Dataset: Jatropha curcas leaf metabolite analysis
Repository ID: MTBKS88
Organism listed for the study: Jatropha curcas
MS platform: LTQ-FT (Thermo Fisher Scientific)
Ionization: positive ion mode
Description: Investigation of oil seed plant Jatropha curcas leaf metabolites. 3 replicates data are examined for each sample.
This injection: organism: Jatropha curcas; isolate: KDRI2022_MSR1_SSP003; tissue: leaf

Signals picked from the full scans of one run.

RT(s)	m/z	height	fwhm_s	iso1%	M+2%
2673	236.184	1.5e4	75	-	-
2673	311.996	1.2e4	19	15	-
2673	886.486	7.6e3	10	41	-
2673	886.520	7.5e3	13	46	-
2673	305.136	4.4e3	20	-	-
2673	405.459	3.6e3	13	-	-
2673	359.756	3.2e3	33	-	-
2673	539.645	3.0e3	15	-	-
2673	608.275	2.7e3	24	-	-
2675	307.994	1.6e4	349	-	-
2675	304.641	7.9e3	36	-	-
2675	405.208	5.2e3	17	31	-
2675	822.411	5.2e3	42	-	-
2675	405.196	4.6e3	50	-	-
2675	811.905	4.1e3	26	51	-
2675	382.029	4.0e3	24	-	-
2675	1019.599	2.9e3	19	-	-
2677	271.188	9.1e3	36	-	-
2677	520.267	5.9e3	19	-	-
2677	1023.551	4.8e3	24	-	-
2677	343.266	3.3e3	8	-	-
2681	672.417	1.6e4	13	37	-
2681	1018.596	6.3e3	22	-	-
2681	677.362	4.3e3	9	-	-
2681	405.459	3.3e3	9	-	-
2681	1039.546	3.3e3	20	-	-
2681	672.387	3.2e3	11	-	-
2681	677.342	2.7e3	11	-	-
2681	541.615	2.6e3	15	-	-
2684	655.390	5.4e3	11	-	-
2684	337.235	5.0e3	13	-	-
2684	1034.590	3.4e3	13	96	-
2684	1024.555	3.0e3	18	-	-
2690	311.001	5.0e3	32	-	-
2693	1102.619	2.7e3	91	-	-
2695	538.300	1.1e4	15	-	-
2697	553.278	2.1e4	10	28	-
2697	1029.638	2.0e4	10	50	-
2697	1051.544	2.0e4	10	69	30
2697	605.292	2.0e4	15	-	-
2697	497.295	1.8e4	12	26	-
2697	1052.595	1.8e4	10	40	-
2697	353.260	1.7e4	10	22	-
2697	1046.591	1.3e4	10	58	-
2697	1046.636	1.3e4	10	-	-
2697	1067.575	1.3e4	10	113	-
2697	843.456	9.7e3	47	-	-
2697	515.304	9.7e3	10	-	-
2697	266.676	8.7e3	10	-	-
2697	268.652	8.4e3	10	-	-
2697	909.483	8.3e3	10	-	-
2697	335.258	7.8e3	17	-	-
2697	266.671	6.7e3	10	-	-
2697	304.641	6.6e3	52	-	-
2697	261.221	6.0e3	8	-	-
2697	268.654	5.7e3	8	-	-
2697	269.148	5.2e3	10	-	-
2697	266.166	5.0e3	10	-	-
2697	269.154	4.8e3	10	-	-
2697	1118.641	3.5e3	110	-	-
2697	266.179	3.2e3	12	-	-
2697	268.650	2.8e3	10	-	-
2697	612.290	2.7e3	15	-	-
2697	562.844	2.7e3	148	-	-
2699	533.345	2.1e4	12	-	-
2699	266.175	1.3e4	12	-	-
2699	497.304	1.1e4	8	-	-
2699	266.177	1.1e4	10	-	-
2699	353.265	9.7e3	10	-	-
2699	266.173	8.2e3	12	-	-
2699	811.904	4.7e3	12	-	-
2699	1109.579	4.5e3	15	-	-
2699	608.268	4.3e3	39	-	-
2699	515.331	3.8e3	15	-	-
2699	268.655	3.1e3	10	-	-
2699	605.267	2.9e3	19	-	-
2699	553.259	2.8e3	38	-	-
2701	673.279	3.7e3	17	-	-
2701	1118.693	3.3e3	19	-	-
2701	308.997	2.7e3	28	-	-
2703	539.311	7.8e3	6	-	-
2705	405.196	3.6e3	13	-	-
2707	377.042	1.9e4	26	-	-
2707	381.036	5.8e3	41	-	-
2707	405.208	5.0e3	32	-	-
2707	305.136	4.5e3	95	-	-
2709	311.995	1.3e4	24	-	-
2709	309.991	1.1e4	320	17	-
2709	500.275	6.9e3	11	-	-
2709	920.523	6.8e3	9	-	-
2709	925.478	6.3e3	11	-	-
2709	309.004	5.0e3	17	-	-
2709	478.278	4.1e3	11	-	-
2709	405.459	3.4e3	30	-	-
2714	904.528	9.4e3	11	71	-
2714	909.483	6.3e3	11	51	-
2714	504.309	3.8e3	13	-	-
2716	821.893	2.6e3	21	-	-
2720	515.322	9.3e3	11	-	-
2720	469.354	7.6e3	21	38	-
